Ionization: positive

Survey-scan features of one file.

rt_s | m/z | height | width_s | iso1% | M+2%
71 | 621.486 | 1.0e6 | 9 | - | -
71 | 619.456 | 8.8e5 | 9 | - | -
71 | 608.523 | 8.3e5 | 9 | - | -
71 | 610.183 | 5.5e5 | 9 | - | -
71 | 605.603 | 3.7e5 | 9 | - | -
71 | 614.622 | 2.2e5 | 9 | 55 | -
71 | 644.496 | 1.7e5 | 9 | - | -
73 | 691.657 | 7.1e4 | 4 | - | -
73 | 679.433 | 6.1e4 | 6 | - | -
74 | 693.393 | 6.3e4 | 7 | - | -
75 | 673.339 | 7.1e4 | 9 | - | -
75 | 663.489 | 2.1e5 | 9 | - | -
75 | 669.478 | 1.2e5 | 9 | - | -
76 | 695.520 | 2.6e5 | 9 | - | -
76 | 677.556 | 2.1e5 | 9 | - | -
76 | 650.644 | 1.8e5 | 9 | - | -
76 | 682.634 | 7.2e4 | 8 | - | -
77 | 660.526 | 6.5e5 | 9 | - | -
77 | 655.492 | 3.0e5 | 9 | - | -
77 | 653.477 | 3.0e5 | 9 | 41 | -
77 | 652.541 | 1.7e5 | 9 | - | -
77 | 656.467 | 1.6e5 | 9 | - | -
77 | 671.491 | 1.5e5 | 9 | - | -
77 | 683.268 | 1.4e5 | 9 | - | -
77 | 650.587 | 1.4e5 | 9 | - | -
77 | 680.500 | 1.3e5 | 9 | - | -
77 | 657.544 | 1.0e5 | 9 | 60 | -
77 | 670.448 | 9.1e4 | 9 | - | -
77 | 677.643 | 8.4e4 | 9 | - | -
77 | 685.264 | 6.9e4 | 4 | - | -
77 | 691.488 | 6.7e4 | 9 | - | -
78 | 698.479 | 5.8e5 | 9 | - | -
78 | 694.564 | 5.5e5 | 9 | - | -
78 | 675.495 | 4.6e5 | 9 | - | -
78 | 668.493 | 4.3e5 | 9 | - | -
78 | 652.467 | 3.1e5 | 9 | - | -
78 | 670.560 | 2.9e5 | 9 | - | -
78 | 684.202 | 2.3e5 | 9 | 53 | -
78 | 698.602 | 2.2e5 | 9 | 52 | -
78 | 673.627 | 2.1e5 | 9 | - | -
78 | 670.480 | 1.1e5 | 9 | - | -
78 | 667.525 | 1.0e5 | 9 | - | -
78 | 653.510 | 6.4e4 | 9 | - | -
78 | 676.525 | 6.6e5 | 9 | - | -
78 | 682.453 | 3.3e5 | 9 | - | -
78 | 699.409 | 2.1e5 | 9 | - | -
78 | 699.554 | 1.6e5 | 9 | - | -
78 | 651.649 | 1.2e5 | 9 | - | -
78 | 678.476 | 9.5e4 | 9 | - | -
78 | 679.621 | 6.9e4 | 6 | - | -
79 | 690.571 | 1.6e6 | 9 | - | -
79 | 662.541 | 1.6e6 | 9 | - | -
79 | 691.539 | 3.0e5 | 9 | - | -
79 | 680.581 | 2.7e5 | 9 | 62 | -
79 | 699.513 | 2.2e5 | 9 | - | -
79 | 686.619 | 1.8e5 | 9 | - | -
79 | 696.616 | 1.5e5 | 9 | - | -
79 | 669.587 | 7.7e4 | 9 | - | -
79 | 684.464 | 7.5e4 | 5 | - | -
80 | 656.581 | 2.8e6 | 9 | - | -
80 | 677.508 | 1.5e6 | 9 | 48 | -
80 | 652.599 | 4.2e5 | 9 | 38 | -
80 | 651.532 | 2.9e5 | 9 | - | -
80 | 683.533 | 2.5e5 | 9 | - | -
80 | 658.612 | 1.9e5 | 9 | - | -
80 | 695.567 | 1.9e5 | 9 | - | -
80 | 661.331 | 1.2e5 | 9 | - | -
80 | 652.658 | 1.1e5 | 9 | 52 | -
80 | 665.423 | 1.1e5 | 9 | - | -
80 | 653.282 | 8.2e4 | 9 | - | -
80 | 695.460 | 7.6e4 | 9 | - | -
80 | 692.557 | 4.8e6 | 9 | - | -
80 | 654.566 | 8.4e5 | 9 | 64 | -
80 | 681.480 | 7.2e5 | 9 | - | -
80 | 694.513 | 5.7e5 | 9 | - | -
80 | 670.601 | 4.3e5 | 9 | - | -
80 | 668.626 | 4.3e5 | 9 | - | -
80 | 661.609 | 2.5e5 | 9 | 48 | -
80 | 699.476 | 2.4e5 | 9 | - | -
80 | 664.526 | 1.6e5 | 9 | - | -
80 | 676.679 | 1.6e5 | 9 | - | -
80 | 678.617 | 1.2e5 | 9 | - | -
80 | 680.631 | 1.1e5 | 9 | - | -
80 | 651.453 | 9.1e4 | 9 | - | -
80 | 679.542 | 7.0e4 | 5 | - | -
81 | 685.552 | 7.0e6 | 9 | - | -
81 | 663.453 | 6.8e6 | 9 | - | -
81 | 688.574 | 3.1e6 | 9 | - | -
81 | 666.483 | 3.1e6 | 9 | - | -
81 | 666.617 | 3.0e6 | 9 | - | -
81 | 675.544 | 2.1e6 | 9 | - | -
81 | 673.583 | 2.0e6 | 9 | - | -
81 | 685.434 | 1.9e6 | 9 | 46 | 10
81 | 682.597 | 1.7e6 | 9 | - | -
81 | 683.496 | 1.6e6 | 9 | - | -
81 | 659.522 | 1.6e6 | 9 | - | -
81 | 657.508 | 7.5e5 | 9 | 49 | -
81 | 669.556 | 4.7e5 | 9 | - | -
81 | 698.510 | 4.2e5 | 9 | - | -
81 | 690.538 | 3.9e5 | 9 | - | -
81 | 655.462 | 3.8e5 | 9 | - | -
81 | 650.482 | 3.7e5 | 9 | - | -
81 | 673.538 | 2.9e5 | 9 | - | -
81 | 658.587 | 2.5e5 | 9 | - | -
81 | 653.550 | 2.2e5 | 9 | - | -
81 | 654.612 | 1.9e5 | 9 | - | -
81 | 697.618 | 8.9e4 | 9 | - | -
81 | 655.529 | 7.5e4 | 9 | - | -
83 | 716.592 | 8.8e5 | 9 | - | -
83 | 747.332 | 2.0e5 | 4 | - | -
84 | 723.598 | 8.6e5 | 9 | - | -
84 | 722.477 | 6.4e5 | 9 | - | -
84 | 737.450 | 4.8e5 | 9 | - | -
84 | 743.538 | 3.3e5 | 9 | - | -
84 | 738.578 | 3.2e5 | 9 | - | -
84 | 746.240 | 2.9e5 | 9 | - | -
84 | 718.540 | 2.6e5 | 9 | - | -
84 | 745.074 | 2.5e5 | 9 | - | -
85 | 748.291 | 1.1e6 | 9 | - | -
85 | 725.642 | 2.1e5 | 8 | - | -
85 | 726.511 | 3.5e6 | 9 | - | -
85 | 740.674 | 1.0e6 | 9 | - | -
85 | 728.557 | 7.4e5 | 9 | - | -
85 | 730.571 | 5.2e5 | 9 | - | -
85 | 747.495 | 4.5e5 | 9 | - | -
85 | 714.573 | 3.9e5 | 9 | - | -
85 | 714.452 | 3.3e5 | 9 | - | -
86 | 701.525 | 1.9e6 | 9 | - | -
86 | 743.486 | 8.3e5 | 9 | - | -
86 | 730.604 | 4.1e5 | 9 | - | -
86 | 738.540 | 4.0e5 | 9 | - | -
86 | 729.522 | 2.9e5 | 9 | - | -
86 | 722.628 | 2.7e5 | 9 | - | -
86 | 740.635 | 1.8e5 | 6 | - | -
87 | 749.507 | 3.0e6 | 9 | - | -
87 | 732.553 | 2.1e6 | 9 | - | -
87 | 707.579 | 1.4e6 | 9 | - | -
87 | 701.408 | 1.1e6 | 9 | - | -
87 | 707.497 | 4.0e5 | 9 | - | -
87 | 712.525 | 3.5e5 | 7 | - | -
87 | 724.642 | 3.4e5 | 9 | - | -
87 | 724.491 | 2.8e5 | 7 | - | -
88 | 703.574 | 4.9e7 | 9 | - | -
88 | 735.572 | 2.7e7 | 9 | - | -
88 | 725.556 | 1.1e7 | 9 | - | -
88 | 737.577 | 1.5e6 | 9 | - | -
88 | 719.536 | 1.5e6 | 9 | - | -
88 | 716.552 | 1.1e6 | 9 | - | -
88 | 711.631 | 7.7e5 | 9 | - | -
88 | 713.648 | 6.7e5 | 9 | - | -
88 | 736.643 | 5.7e5 | 9 | - | -
88 | 717.519 | 4.0e5 | 9 | - | -
88 | 724.400 | 2.4e5 | 9 | - | -
88 | 740.554 | 2.7e6 | 9 | - | -
88 | 721.478 | 1.8e6 | 9 | - | -
88 | 743.615 | 1.4e6 | 9 | - | -
88 | 714.540 | 1.4e6 | 9 | 42 | -
88 | 711.540 | 1.0e6 | 9 | - | -
88 | 727.584 | 9.5e5 | 9 | 69 | -
88 | 708.614 | 7.8e5 | 9 | 52 | -
88 | 739.663 | 5.2e5 | 9 | - | -
89 | 748.583 | 4.1e6 | 9 | - | -
89 | 745.626 | 1.5e6 | 9 | - | -
89 | 733.556 | 9.4e5 | 9 | - | -
89 | 710.515 | 3.5e5 | 9 | - | -
89 | 724.603 | 1.8e5 | 6 | - | -
90 | 743.575 | 4.4e6 | 9 | - | -
90 | 742.485 | 7.9e5 | 9 | - | -
90 | 700.524 | 3.7e5 | 9 | - | -
90 | 737.646 | 2.6e5 | 9 | - | -
90 | 733.514 | 2.3e5 | 9 | - | -
90 | 721.592 | 1.6e7 | 9 | - | -
90 | 744.586 | 6.6e6 | 9 | - | -
90 | 726.559 | 4.4e6 | 9 | 27 | -
90 | 706.537 | 3.9e6 | 9 | - | -
90 | 710.629 | 1.6e6 | 9 | - | -
90 | 727.779 | 2.0e5 | 6 | - | -
91 | 734.568 | 5.9e7 | 9 | - | -
91 | 718.572 | 1.5e7 | 9 | 47 | -
91 | 731.605 | 1.0e7 | 9 | 40 | 11
91 | 725.508 | 8.1e6 | 9 | - | -
91 | 705.584 | 7.0e6 | 9 | - | -
91 | 747.607 | 5.0e6 | 9 | 73 | -
91 | 749.586 | 1.7e6 | 9 | - | -
91 | 741.560 | 1.1e6 | 9 | - | -
91 | 713.566 | 1.0e6 | 9 | - | -
91 | 702.412 | 7.0e5 | 9 | - | -
93 | 793.592 | 1.3e6 | 9 | - | -
93 | 751.519 | 1.0e6 | 9 | - | -
94 | 784.582 | 6.0e7 | 9 | - | -
94 | 756.551 | 1.6e7 | 9 | - | -
94 | 776.323 | 1.0e7 | 9 | - | -
94 | 787.667 | 7.7e6 | 9 | - | -
94 | 795.650 | 3.7e6 | 9 | - | -
94 | 796.736 | 3.7e6 | 9 | - | -
94 | 791.343 | 3.4e6 | 9 | 34 | -
94 | 783.642 | 1.0e6 | 9 | - | -
95 | 764.606 | 3.0e7 | 9 | - | -
95 | 776.617 | 7.5e6 | 9 | - | -
95 | 781.554 | 4.8e6 | 9 | - | -
95 | 768.267 | 4.2e6 | 9 | 38 | -
95 | 768.582 | 3.6e6 | 9 | - | -
95 | 766.568 | 2.4e6 | 9 | - | -
95 | 785.652 | 2.4e6 | 9 | - | -
95 | 794.499 | 1.8e6 | 9 | 77 | -
95 | 779.617 | 1.4e6 | 9 | - | -
95 | 798.536 | 9.3e5 | 9 | - | -
95 | 750.626 | 5.5e5 | 7 | - | -
95 | 759.572 | 2.2e7 | 9 | - | -
95 | 773.586 | 1.6e6 | 9 | - | -
95 | 781.624 | 1.4e6 | 9 | 55 | -
95 | 762.508 | 1.4e6 | 3 | - | -
95 | 794.632 | 1.4e6 | 9 | - | -
95 | 793.710 | 1.4e6 | 9 | - | -
95 | 792.586 | 9.4e5 | 9 | - | -
95 | 791.579 | 8.6e5 | 9 | - | -
95 | 782.719 | 7.7e5 | 9 | - | -
95 | 754.537 | 7.4e5 | 9 | - | -
95 | 796.347 | 7.4e5 | 9 | - | -
95 | 772.607 | 5.8e5 | 6 | - | -
96 | 774.316 | 1.7e8 | 9 | 33 | -
96 | 789.616 | 8.8e6 | 9 | - | -
96 | 773.658 | 4.4e6 | 9 | - | -
96 | 792.636 | 2.0e6 | 9 | - | -
96 | 774.526 | 1.4e6 | 9 | - | -
96 | 765.482 | 1.2e6 | 9 | - | -
96 | 750.581 | 8.8e5 | 9 | - | -
96 | 751.583 | 8.4e5 | 9 | - | -
97 | 774.664 | 3.6e6 | 9 | 43 | 18
97 | 768.706 | 2.4e6 | 9 | - | -
97 | 788.491 | 1.6e6 | 9 | - | -
97 | 750.510 | 1.6e6 | 9 | - | -
97 | 767.615 | 1.4e6 | 9 | - | -
97 | 760.301 | 1.1e6 | 9 | - | -
97 | 757.628 | 9.4e5 | 9 | - | -
97 | 761.470 | 6.8e5 | 7 | - | -
98 | 787.603 | 5.7e7 | 9 | - | -
98 | 772.519 | 9.1e6 | 9 | - | -
98 | 757.554 | 7.4e6 | 9 | - | -
98 | 796.648 | 5.8e6 | 9 | - | -
98 | 794.722 | 5.2e6 | 9 | - | -
98 | 788.671 | 5.2e6 | 9 | - | -
98 | 799.676 | 4.4e6 | 9 | - | -
98 | 777.619 | 4.1e6 | 9 | - | -
98 | 797.663 | 4.1e6 | 9 | - | -
98 | 753.588 | 2.8e6 | 9 | 45 | -
98 | 766.690 | 2.6e6 | 9 | - | -
98 | 795.606 | 1.7e6 | 9 | - | -
98 | 798.304 | 1.4e6 | 9 | - | -
98 | 769.630 | 1.4e6 | 9 | - | -
98 | 774.595 | 1.4e6 | 9 | - | -
98 | 766.610 | 1.1e6 | 9 | - | -
98 | 767.482 | 1.1e6 | 9 | - | -
98 | 799.600 | 9.6e5 | 9 | - | -
98 | 753.543 | 7.5e5 | 5 | - | -
98 | 756.586 | 6.2e5 | 9 | - | -
98 | 793.496 | 4.2e6 | 9 | - | -
98 | 798.665 | 3.5e6 | 9 | - | -
98 | 792.705 | 2.8e6 | 9 | - | -
98 | 760.639 | 2.8e6 | 9 | - | -
98 | 799.544 | 1.8e6 | 9 | - | -
98 | 762.691 | 1.5e6 | 9 | - | -
98 | 774.408 | 1.1e6 | 9 | - | -
98 | 772.301 | 9.8e5 | 9 | - | -
99 | 758.569 | 4.8e7 | 9 | - | -
99 | 770.601 | 3.1e6 | 9 | 68 | -
99 | 780.620 | 8.3e5 | 9 | - | -
99 | 796.249 | 7.6e5 | 9 | - | -
100 | 797.738 | 1.9e6 | 9 | - | -
100 | 769.498 | 1.7e6 | 9 | - | -
100 | 778.535 | 7.6e5 | 9 | - | -
100 | 789.492 | 7.1e5 | 8 | - | -
100 | 786.599 | 1.2e8 | 9 | - | -
100 | 763.603 | 1.2e8 | 9 | - | -
100 | 761.587 | 9.9e6 | 9 | - | -
100 | 782.566 | 8.3e6 | 9 | 46 | -
100 | 759.636 | 5.1e6 | 9 | - | -
100 | 767.694 | 1.5e6 | 9 | - | -
100 | 778.616 | 1.4e6 | 9 | - | -
100 | 798.595 | 1.1e6 | 9 | - | -
100 | 756.618 | 5.8e5 | 8 | - | -
101 | 785.585 | 2.8e7 | 9 | - | -
101 | 796.298 | 2.6e7 | 9 | 33 | -
101 | 780.550 | 1.0e7 | 9 | - | -
101 | 772.578 | 2.2e6 | 9 | - | -
101 | 789.676 | 2.0e6 | 9 | - | -
101 | 797.528 | 1.5e6 | 9 | - | -
101 | 775.602 | 8.9e5 | 9 | - | -
103 | 831.733 | 2.9e6 | 9 | - | -
103 | 837.687 | 2.6e6 | 9 | - | -
103 | 820.608 | 2.3e6 | 9 | - | -
103 | 833.700 | 1.1e6 | 9 | - | -
103 | 815.576 | 7.2e5 | 9 | - | -
103 | 804.640 | 6.0e5 | 3 | - | -
103 | 829.592 | 5.9e5 | 9 | - | -
104 | 815.648 | 3.2e6 | 9 | - | -
104 | 814.631 | 3.0e6 | 9 | - | -
104 | 803.699 | 2.0e6 | 9 | 60 | -
104 | 826.563 | 1.7e6 | 9 | 36 | -
104 | 810.750 | 1.6e6 | 9 | - | -
104 | 820.651 | 1.3e6 | 9 | - | -
104 | 821.527 | 9.7e5 | 9 | - | -
104 | 818.631 | 8.7e5 | 9 | - | -
104 | 835.717 | 6.9e5 | 9 | - | -
104 | 812.720 | 5.4e5 | 9 | - | -
104 | 814.565 | 4.0e5 | 9 | - | -
105 | 836.673 | 2.7e6 | 9 | - | -
105 | 806.723 | 1.1e6 | 9 | 60 | -
105 | 847.282 | 8.1e5 | 9 | - | -
105 | 802.348 | 6.2e5 | 9 | - | -
105 | 842.595 | 4.2e5 | 9 | - | -
105 | 810.595 | 9.8e6 | 9 | - | -
105 | 821.662 | 7.1e6 | 9 | - | -
105 | 848.688 | 4.9e6 | 9 | - | -
105 | 837.636 | 1.7e6 | 9 | 74 | -
105 | 830.679 | 8.3e5 | 9 | - | -
105 | 846.626 | 7.7e5 | 9 | - | -
105 | 816.517 | 5.2e5 | 9 | - | -
106 | 843.682 | 8.5e6 | 9 | - | -
106 | 805.554 | 5.3e5 | 9 | - | -
107 | 812.674 | 3.8e6 | 9 | - | -
107 | 842.671 | 2.5e6 | 9 | - | -
107 | 802.557 | 2.2e6 | 9 | - | -
107 | 814.274 | 7.5e5 | 9 | - | -
107 | 836.583 | 5.4e5 | 9 | - | -
108 | 845.659 | 2.3e6 | 9 | 74 | -
108 | 844.595 | 7.8e5 | 9 | - | -
108 | 805.359 | 6.0e5 | 9 | - | -
108 | 815.698 | 1.2e7 | 9 | - | -
108 | 835.672 | 3.7e6 | 9 | - | -
108 | 826.770 | 1.7e6 | 9 | - | -
108 | 809.471 | 1.6e6 | 9 | - | -
108 | 808.656 | 6.6e5 | 9 | - | -
108 | 838.739 | 5.1e5 | 8 | - | -
108 | 834.665 | 4.9e5 | 9 | - | -
108 | 836.724 | 4.5e5 | 9 | - | -
108 | 831.609 | 4.4e5 | 6 | - | -
108 | 836.530 | 3.1e5 | 4 | - | -
109 | 822.753 | 2.4e7 | 9 | - | -
109 | 826.697 | 1.2e7 | 9 | - | -
109 | 816.705 | 1.1e7 | 9 | - | -
109 | 840.708 | 6.9e6 | 9 | - | -
109 | 832.738 | 3.8e6 | 9 | - | -
109 | 811.602 | 3.6e6 | 9 | - | -
109 | 809.657 | 3.6e6 | 9 | - | -
109 | 834.753 | 3.0e6 | 9 | - | -
109 | 813.275 | 2.1e6 | 9 | - | -
109 | 804.550 | 1.3e6 | 9 | - | -
109 | 811.717 | 9.4e5 | 9 | - | -
109 | 832.580 | 8.8e5 | 9 | 59 | -
109 | 847.369 | 8.2e5 | 9 | - | -
109 | 808.641 | 4.6e5 | 9 | - | -
110 | 829.723 | 1.6e7 | 9 | 58 | -
110 | 845.741 | 1.5e7 | 9 | - | -
110 | 839.653 | 6.8e6 | 9 | - | -
110 | 819.606 | 4.0e6 | 9 | - | -
110 | 817.665 | 2.2e6 | 9 | 55 | -
110 | 841.594 | 7.1e5 | 9 | - | -
110 | 834.708 | 6.3e5 | 9 | - | -
110 | 806.641 | 6.3e5 | 9 | - | -
110 | 818.592 | 5.1e5 | 9 | - | -
110 | 837.734 | 4.6e5 | 4 | - | -
110 | 811.481 | 4.6e5 | 9 | - | -
110 | 807.686 | 4.2e5 | 9 | - | -
110 | 834.349 | 3.7e5 | 9 | - | -
110 | 801.686 | 1.2e7 | 9 | 50 | -
110 | 842.723 | 7.4e6 | 9 | - | -
110 | 821.740 | 7.4e6 | 9 | - | -
110 | 812.614 | 7.1e6 | 9 | 39 | -
110 | 821.623 | 2.5e6 | 9 | - | -
110 | 839.707 | 2.3e6 | 9 | - | -
110 | 807.570 | 1.6e6 | 9 | - | -
110 | 831.687 | 1.6e6 | 9 | - | -
110 | 834.598 | 1.0e6 | 9 | - | -
110 | 815.516 | 7.8e5 | 9 | - | -
110 | 803.637 | 7.8e5 | 9 | - | -
110 | 828.584 | 7.8e5 | 9 | - | -
110 | 833.656 | 4.6e5 | 9 | - | -
111 | 824.766 | 1.1e7 | 9 | - | -
111 | 801.558 | 6.3e6 | 9 | - | -
111 | 846.279 | 2.4e6 | 9 | - | -
111 | 816.653 | 2.3e6 | 9 | - | -
111 | 822.539 | 9.3e5 | 9 | - | -
111 | 807.644 | 8.7e5 | 9 | - | -
113 | 879.645 | 3.7e6 | 9 | 70 | -
113 | 864.715 | 2.1e6 | 9 | - | -
113 | 853.637 | 1.5e6 | 4 | - | -
114 | 854.728 | 4.1e7 | 9 | - | -
114 | 897.728 | 1.4e7 | 9 | - | -
114 | 866.724 | 9.2e6 | 9 | - | -
114 | 863.670 | 7.6e6 | 9 | - | -
115 | 856.744 | 3.7e7 | 9 | 42 | -
115 | 869.695 | 3.0e7 | 9 | - | -
115 | 865.666 | 2.3e7 | 9 | - | -
115 | 887.672 | 1.0e7 | 9 | 59 | -
115 | 884.727 | 8.5e6 | 9 | - | -
115 | 889.769 | 4.2e6 | 9 | - | -
115 | 860.729 | 3.6e6 | 9 | - | -
115 | 855.684 | 2.0e6 | 9 | - | -
115 | 875.619 | 1.9e6 | 9 | - | -
